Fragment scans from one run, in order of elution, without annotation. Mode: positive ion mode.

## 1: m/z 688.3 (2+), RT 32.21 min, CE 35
1011.6 | 477 / 822.4 | 372 / 679.5 | 471 / 670.4 | 666 / 669.5 | 332 / 638.8 | 345 / 630.2 | 361 / 586.4 | 783 / 574.9 | 999 / 554.4 | 655

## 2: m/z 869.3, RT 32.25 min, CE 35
852.3 | 326 / 851.3 | 440 / 834.5 | 173 / 833.4 | 117 / 738.3 | 999 / 721.3 | 372 / 720.3 | 639 / 703.3 | 160 / 641.2 | 172 / 609.3 | 266

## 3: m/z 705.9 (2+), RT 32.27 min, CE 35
978.6 | 314 / 697.0 | 309 / 695.9 | 261 / 688.1 | 348 / 687.1 | 340 / 647.5 | 581 / 638.5 | 361 / 636.4 | 431 / 604.0 | 999 / 592.4 | 290

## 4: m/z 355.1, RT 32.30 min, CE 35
339.2 | 39 / 337.1 | 69 / 336.3 | 34 / 284.9 | 179 / 269.0 | 24 / 267.0 | 999

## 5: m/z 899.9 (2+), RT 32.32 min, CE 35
1087.5 | 138 / 1018.4 | 213 / 1000.5 | 476 / 882.1 | 452 / 881.2 | 318 / 876.3 | 171 / 781.5 | 999 / 763.5 | 157 / 694.5 | 267 / 447.3 | 131

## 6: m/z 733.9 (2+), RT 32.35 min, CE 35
1035.7 | 327 / 1034.6 | 699 / 921.6 | 398 / 725.1 | 323 / 716.1 | 493 / 668.7 | 999 / 659.6 | 796 / 620.7 | 392 / 618.9 | 304 / 579.5 | 299

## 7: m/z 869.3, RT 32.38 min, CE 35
852.5 | 314 / 851.5 | 417 / 850.9 | 122 / 834.5 | 138 / 738.4 | 999 / 721.4 | 424 / 720.4 | 592 / 703.2 | 187 / 641.3 | 145 / 609.2 | 328

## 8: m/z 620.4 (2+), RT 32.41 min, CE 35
1040.7 | 190 / 883.6 | 210 / 798.6 | 196 / 685.6 | 259 / 610.6 | 999 / 602.1 | 198 / 555.3 | 175 / 505.7 | 138 / 470.3 | 245 / 357.4 | 218

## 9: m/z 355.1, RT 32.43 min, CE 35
339.1 | 43 / 337.1 | 73 / 336.4 | 38 / 284.9 | 165 / 267.0 | 999

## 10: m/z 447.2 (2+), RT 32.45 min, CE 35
666.6 | 199 / 529.4 | 235 / 480.3 | 241 / 438.7 | 366 / 431.1 | 325 / 429.1 | 423 / 414.3 | 226 / 411.8 | 879 / 383.3 | 290 / 333.8 | 999

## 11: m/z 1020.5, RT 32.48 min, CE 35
1002.6 | 191 / 1001.6 | 216 / 870.5 | 235 / 852.5 | 447 / 820.5 | 999 / 739.0 | 128 / 688.4 | 206 / 670.4 | 713 / 488.3 | 135 / 389.3 | 126

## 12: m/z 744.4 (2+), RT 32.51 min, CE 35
1284.7 | 337 / 1189.7 | 719 / 1074.7 | 590 / 1003.7 | 571 / 904.6 | 999 / 775.5 | 401 / 726.4 | 333 / 660.3 | 480 / 659.4 | 548 / 584.4 | 572

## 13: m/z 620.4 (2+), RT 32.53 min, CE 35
1040.8 | 163 / 883.5 | 208 / 798.6 | 187 / 685.5 | 243 / 610.6 | 999 / 602.1 | 222 / 555.3 | 166 / 506.1 | 149 / 470.4 | 204 / 357.3 | 172

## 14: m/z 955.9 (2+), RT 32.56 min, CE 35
1464.7 | 256 / 1450.8 | 373 / 1221.6 | 253 / 1134.6 | 269 / 1116.5 | 403 / 1003.6 | 256 / 937.9 | 620 / 890.7 | 285 / 777.4 | 999 / 690.4 | 465

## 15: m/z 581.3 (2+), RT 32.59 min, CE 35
975.6 | 300 / 940.4 | 234 / 876.5 | 999 / 747.4 | 456 / 563.2 | 475 / 562.4 | 433 / 552.3 | 316 / 519.4 | 179 / 488.4 | 322 / 390.4 | 221

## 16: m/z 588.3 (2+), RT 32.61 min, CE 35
954.2 | 311 / 890.6 | 999 / 786.3 | 290 / 761.4 | 366 / 578.6 | 323 / 570.3 | 907 / 569.6 | 341 / 552.2 | 253 / 495.3 | 341 / 390.3 | 257

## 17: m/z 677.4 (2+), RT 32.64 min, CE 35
1034.6 | 412 / 989.6 | 297 / 921.6 | 383 / 668.4 | 275 / 659.7 | 211 / 619.0 | 537 / 609.9 | 328 / 579.3 | 322 / 575.6 | 999 / 563.9 | 643

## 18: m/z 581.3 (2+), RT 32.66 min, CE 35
975.7 | 259 / 876.5 | 999 / 772.4 | 165 / 747.5 | 395 / 563.3 | 637 / 562.3 | 531 / 552.3 | 389 / 519.4 | 166 / 488.4 | 380 / 463.3 | 172

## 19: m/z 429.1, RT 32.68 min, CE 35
412.3 | 26 / 411.2 | 111 / 410.4 | 73 / 382.9 | 22 / 359.0 | 40 / 358.3 | 65 / 357.4 | 22 / 341.0 | 999 / 318.9 | 47

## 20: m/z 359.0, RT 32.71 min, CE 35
358.6 | 98 / 341.1 | 999 / 340.4 | 327 / 327.0 | 92 / 315.1 | 91 / 271.1 | 91 / 270.1 | 221 / 269.1 | 161 / 268.1 | 69 / 245.1 | 65

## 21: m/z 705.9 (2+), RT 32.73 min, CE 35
978.5 | 296 / 697.1 | 348 / 696.1 | 380 / 688.2 | 749 / 687.1 | 623 / 647.4 | 420 / 638.6 | 459 / 636.4 | 345 / 604.0 | 999 / 592.4 | 335

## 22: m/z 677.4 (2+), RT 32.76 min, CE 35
1034.6 | 451 / 989.6 | 273 / 921.6 | 378 / 874.6 | 217 / 668.5 | 235 / 618.9 | 501 / 609.9 | 306 / 579.3 | 321 / 575.5 | 999 / 564.0 | 673

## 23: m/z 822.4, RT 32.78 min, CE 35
804.4 | 999 / 707.4 | 28 / 694.4 | 24 / 579.5 | 99 / 480.3 | 34

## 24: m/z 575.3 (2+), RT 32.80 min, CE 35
822.4 | 290 / 566.3 | 537 / 561.6 | 999 / 557.6 | 317 / 556.8 | 367 / 553.0 | 778 / 525.9 | 395 / 518.8 | 627 / 504.9 | 386 / 461.7 | 966

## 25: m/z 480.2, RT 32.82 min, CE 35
462.3 | 448 / 461.6 | 120 / 452.3 | 349 / 435.2 | 158 / 381.1 | 203 / 365.3 | 204 / 352.3 | 707 / 334.1 | 165 / 253.0 | 999 / 235.1 | 158

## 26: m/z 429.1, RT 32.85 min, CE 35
411.2 | 92 / 410.4 | 83 / 358.9 | 58 / 358.2 | 46 / 341.0 | 999 / 319.0 | 53

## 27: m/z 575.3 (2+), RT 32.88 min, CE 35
822.5 | 460 / 566.6 | 599 / 562.0 | 414 / 561.3 | 999 / 557.2 | 574 / 552.8 | 791 / 539.0 | 392 / 526.1 | 476 / 518.8 | 854 / 461.6 | 843

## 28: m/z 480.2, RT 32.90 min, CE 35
462.4 | 437 / 461.8 | 236 / 452.4 | 422 / 435.3 | 149 / 381.3 | 210 / 365.2 | 189 / 352.2 | 732 / 334.1 | 213 / 253.1 | 999 / 235.1 | 145

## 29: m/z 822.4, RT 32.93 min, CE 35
804.4 | 999 / 786.5 | 21 / 760.5 | 24 / 707.6 | 32 / 579.5 | 97 / 480.4 | 30

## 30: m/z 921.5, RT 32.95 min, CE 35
903.6 | 999 / 902.7 | 227 / 899.3 | 821 / 893.7 | 204 / 890.2 | 659 / 877.1 | 285 / 804.4 | 356 / 793.5 | 345 / 694.4 | 233 / 579.5 | 265

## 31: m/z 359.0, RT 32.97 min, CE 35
341.1 | 128 / 340.4 | 70 / 324.3 | 113 / 246.1 | 165 / 213.3 | 81 / 212.6 | 50 / 185.1 | 128 / 147.0 | 999 / 130.0 | 392 / 129.1 | 239

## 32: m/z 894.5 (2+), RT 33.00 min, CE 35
1641.8 | 140 / 1359.7 | 76 / 1230.7 | 239 / 1131.7 | 523 / 1002.6 | 999 / 786.4 | 156 / 768.4 | 263 / 750.5 | 121 / 657.4 | 74 / 639.5 | 110

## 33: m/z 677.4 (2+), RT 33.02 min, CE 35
1034.7 | 455 / 989.6 | 304 / 921.6 | 392 / 874.6 | 207 / 668.5 | 274 / 619.0 | 541 / 610.0 | 325 / 579.4 | 278 / 575.5 | 999 / 564.0 | 709

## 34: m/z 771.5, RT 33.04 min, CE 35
625.4 | 479 / 580.5 | 296 / 526.3 | 999 / 512.2 | 832 / 508.3 | 294 / 498.3 | 385 / 481.4 | 310 / 458.4 | 555 / 413.1 | 858 / 359.3 | 274

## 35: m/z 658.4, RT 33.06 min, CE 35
639.4 | 252 / 512.3 | 338 / 484.4 | 330 / 467.3 | 274 / 458.4 | 999 / 413.2 | 832 / 385.3 | 253 / 359.3 | 201 / 300.2 | 464 / 246.3 | 214

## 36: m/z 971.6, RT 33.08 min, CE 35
825.5 | 185 / 807.5 | 189 / 726.4 | 415 / 712.4 | 142 / 708.4 | 714 / 694.3 | 156 / 613.4 | 413 / 595.3 | 999 / 496.1 | 365 / 482.2 | 177

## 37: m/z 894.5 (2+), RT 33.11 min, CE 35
1641.8 | 149 / 1359.8 | 101 / 1230.6 | 265 / 1131.6 | 514 / 1002.6 | 999 / 786.4 | 141 / 768.4 | 265 / 750.4 | 127 / 639.3 | 132 / 540.2 | 80

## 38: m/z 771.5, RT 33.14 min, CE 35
625.3 | 551 / 580.4 | 280 / 526.3 | 999 / 512.3 | 788 / 508.3 | 311 / 498.5 | 307 / 481.3 | 290 / 458.5 | 449 / 413.3 | 717 / 359.3 | 258

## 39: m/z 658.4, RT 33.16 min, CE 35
639.4 | 302 / 512.2 | 349 / 484.3 | 300 / 467.3 | 278 / 458.4 | 999 / 413.2 | 867 / 385.3 | 282 / 359.3 | 198 / 300.0 | 570 / 246.3 | 211

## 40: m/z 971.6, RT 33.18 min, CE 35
825.6 | 169 / 807.5 | 182 / 726.4 | 441 / 712.4 | 131 / 708.3 | 639 / 613.5 | 390 / 595.3 | 999 / 496.1 | 375 / 482.3 | 198 / 458.4 | 141

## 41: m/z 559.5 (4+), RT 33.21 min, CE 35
886.4 | 184 / 708.9 | 63 / 708.2 | 163 / 702.6 | 44 / 670.7 | 999 / 664.9 | 203 / 591.3 | 135 / 585.4 | 37 / 550.8 | 78 / 541.3 | 77

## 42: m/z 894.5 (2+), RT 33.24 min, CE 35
1641.9 | 143 / 1359.9 | 95 / 1230.7 | 271 / 1131.7 | 544 / 1002.6 | 999 / 786.4 | 158 / 768.4 | 262 / 750.5 | 109 / 639.3 | 148 / 540.3 | 89

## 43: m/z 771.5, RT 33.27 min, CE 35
625.4 | 514 / 580.4 | 363 / 526.3 | 999 / 512.4 | 670 / 508.3 | 265 / 498.3 | 391 / 481.3 | 320 / 458.4 | 480 / 413.2 | 835 / 359.4 | 266

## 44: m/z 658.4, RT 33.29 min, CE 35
639.4 | 222 / 512.3 | 304 / 484.4 | 290 / 467.2 | 279 / 458.5 | 999 / 413.3 | 707 / 385.2 | 222 / 359.4 | 202 / 300.1 | 539 / 246.2 | 234

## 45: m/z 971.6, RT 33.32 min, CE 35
825.5 | 190 / 807.5 | 222 / 726.5 | 468 / 708.3 | 691 / 694.4 | 218 / 613.4 | 469 / 595.3 | 999 / 594.7 | 229 / 496.2 | 398 / 482.2 | 198

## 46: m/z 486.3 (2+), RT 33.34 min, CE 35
825.4 | 79 / 771.7 | 999 / 658.5 | 539 / 587.4 | 96 / 468.2 | 153 / 467.3 | 82 / 386.3 | 208 / 314.1 | 90 / 201.0 | 231 / 173.2 | 231

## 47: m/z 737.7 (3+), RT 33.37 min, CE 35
1033.7 | 656 / 1033.0 | 634 / 997.8 | 625 / 905.2 | 999 / 791.6 | 509 / 766.6 | 612 / 726.4 | 651 / 711.0 | 611 / 663.4 | 569 / 403.3 | 583

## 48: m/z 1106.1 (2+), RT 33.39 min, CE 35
1549.0 | 576 / 1547.9 | 699 / 1432.9 | 575 / 1333.8 | 811 / 1220.7 | 544 / 1091.6 | 999 / 991.6 | 445 / 956.9 | 556 / 878.6 | 602 / 779.5 | 392

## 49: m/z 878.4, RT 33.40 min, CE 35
861.5 | 999 / 860.5 | 867 / 850.6 | 643 / 843.6 | 173 / 833.5 | 170 / 779.5 | 144 / 765.4 | 623 / 761.4 | 156 / 664.4 | 108 / 551.3 | 121

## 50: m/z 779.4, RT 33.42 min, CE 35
762.5 | 999 / 761.5 | 780 / 751.5 | 366 / 744.4 | 211 / 734.5 | 153 / 666.4 | 449 / 664.5 | 350 / 551.3 | 292 / 534.3 | 133 / 480.3 | 213

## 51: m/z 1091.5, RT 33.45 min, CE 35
1074.8 | 999 / 1073.9 | 362 / 945.5 | 266 / 928.6 | 400 / 911.4 | 283 / 874.4 | 198 / 857.5 | 380 / 840.5 | 220 / 516.5 | 197 / 403.3 | 250

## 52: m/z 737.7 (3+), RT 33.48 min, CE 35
1033.4 | 999 / 1024.8 | 551 / 905.2 | 950 / 896.4 | 482 / 878.5 | 502 / 791.5 | 549 / 726.4 | 690 / 711.2 | 817 / 663.5 | 576 / 403.3 | 628

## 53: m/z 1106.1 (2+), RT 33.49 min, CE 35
1548.9 | 680 / 1547.8 | 886 / 1432.8 | 707 / 1333.8 | 999 / 1220.7 | 617 / 1091.6 | 976 / 991.6 | 517 / 956.8 | 627 / 878.5 | 740 / 779.4 | 503

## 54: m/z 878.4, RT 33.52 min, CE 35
861.5 | 999 / 860.5 | 901 / 850.5 | 606 / 843.6 | 149 / 833.6 | 169 / 779.5 | 127 / 765.6 | 451 / 764.9 | 133 / 761.5 | 118 / 551.5 | 113

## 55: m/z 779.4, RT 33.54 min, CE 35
762.4 | 999 / 761.4 | 748 / 751.4 | 368 / 744.5 | 183 / 734.5 | 144 / 666.4 | 406 / 664.4 | 359 / 551.3 | 327 / 534.3 | 133 / 480.3 | 219

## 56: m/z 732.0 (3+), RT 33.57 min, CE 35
1074.6 | 591 / 991.5 | 518 / 879.6 | 479 / 878.6 | 956 / 766.6 | 999 / 713.8 | 468 / 702.1 | 403 / 694.4 | 438 / 693.7 | 442 / 663.5 | 835

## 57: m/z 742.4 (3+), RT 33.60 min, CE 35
1033.3 | 883 / 905.2 | 572 / 878.5 | 550 / 805.6 | 697 / 766.4 | 672 / 731.1 | 870 / 710.9 | 866 / 677.5 | 999 / 530.4 | 635 / 417.3 | 598

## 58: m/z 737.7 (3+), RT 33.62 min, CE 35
1033.3 | 952 / 1024.6 | 552 / 905.2 | 999 / 878.6 | 574 / 791.5 | 506 / 726.4 | 597 / 711.0 | 556 / 663.5 | 543 / 561.1 | 520 / 403.3 | 514

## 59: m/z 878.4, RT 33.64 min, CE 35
861.5 | 999 / 860.5 | 840 / 850.5 | 642 / 843.5 | 180 / 833.5 | 161 / 779.4 | 133 / 765.6 | 462 / 765.0 | 148 / 761.5 | 138 / 551.3 | 126

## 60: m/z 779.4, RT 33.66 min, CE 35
762.4 | 999 / 761.5 | 652 / 751.4 | 387 / 744.4 | 212 / 666.5 | 348 / 665.9 | 131 / 664.4 | 390 / 647.4 | 145 / 551.3 | 331 / 480.4 | 232

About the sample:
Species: Homo sapiens
Mass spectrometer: Thermo LTQ XL
Treatment: exercise on treadmill
Fraction: gel slice N
Method: gel loaded with 2ug_Protein
Material: sweat
This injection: chromatography: Reversed phase; Easy-Spray PepMap 50µm x 150µm, 100Å, 2µm
Data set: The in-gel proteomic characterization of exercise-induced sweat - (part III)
